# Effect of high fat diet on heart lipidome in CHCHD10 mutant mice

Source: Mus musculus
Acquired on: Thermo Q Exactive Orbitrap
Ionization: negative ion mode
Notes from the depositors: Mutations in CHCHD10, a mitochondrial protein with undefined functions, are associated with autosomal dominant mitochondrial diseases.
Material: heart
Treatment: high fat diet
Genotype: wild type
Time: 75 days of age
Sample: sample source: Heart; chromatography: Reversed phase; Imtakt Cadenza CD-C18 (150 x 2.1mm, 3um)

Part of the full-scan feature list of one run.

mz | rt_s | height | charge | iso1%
1423.966 | 1372 | 4.9e6 | 1 | 83
1449.790 | 1372 | 8.0e5 | 1 | 73
1475.993 | 1373 | 5.7e7 | 1 | 91
1502.006 | 1374 | 4.2e6 | 1 | 76
1527.012 | 1374 | 9.3e5 | - | -
692.998 | 1378 | 1.3e6 | 1 | 53
1463.996 | 1378 | 1.3e6 | 1 | 96
1452.998 | 1383 | 3.0e7 | 1 | 47
1425.982 | 1383 | 5.8e6 | 1 | 88
1399.965 | 1383 | 1.0e6 | 1 | 76
1479.012 | 1384 | 1.9e7 | 1 | 48
1504.024 | 1385 | 3.4e6 | 1 | 88
1483.999 | 1386 | 1.1e6 | 1 | 95
1455.010 | 1393 | 5.4e6 | 1 | 44
1427.997 | 1393 | 5.1e6 | 1 | 84
1401.981 | 1393 | 2.2e6 | 1 | 87
1481.025 | 1394 | 3.2e6 | 1 | 47
1403.996 | 1404 | 2.6e6 | 1 | 79
1430.009 | 1404 | 2.4e6 | 1 | 77
1457.028 | 1405 | 1.0e6 | 1 | 43
325.185 | 1418 | 8.9e5 | 1 | 21
311.169 | 1418 | 8.8e5 | - | -
766.541 | 1490 | 1.6e6 | 1 | 48
790.541 | 1490 | 1.3e6 | 1 | 48
520.911 | 1646 | 1.3e6 | 1 | 8
588.899 | 1646 | 1.2e6 | 1 | 10
452.924 | 1646 | 9.5e5 | 1 | 8
316.948 | 1646 | 8.9e5 | 1 | 6
656.887 | 1646 | 7.9e5 | 1 | 11
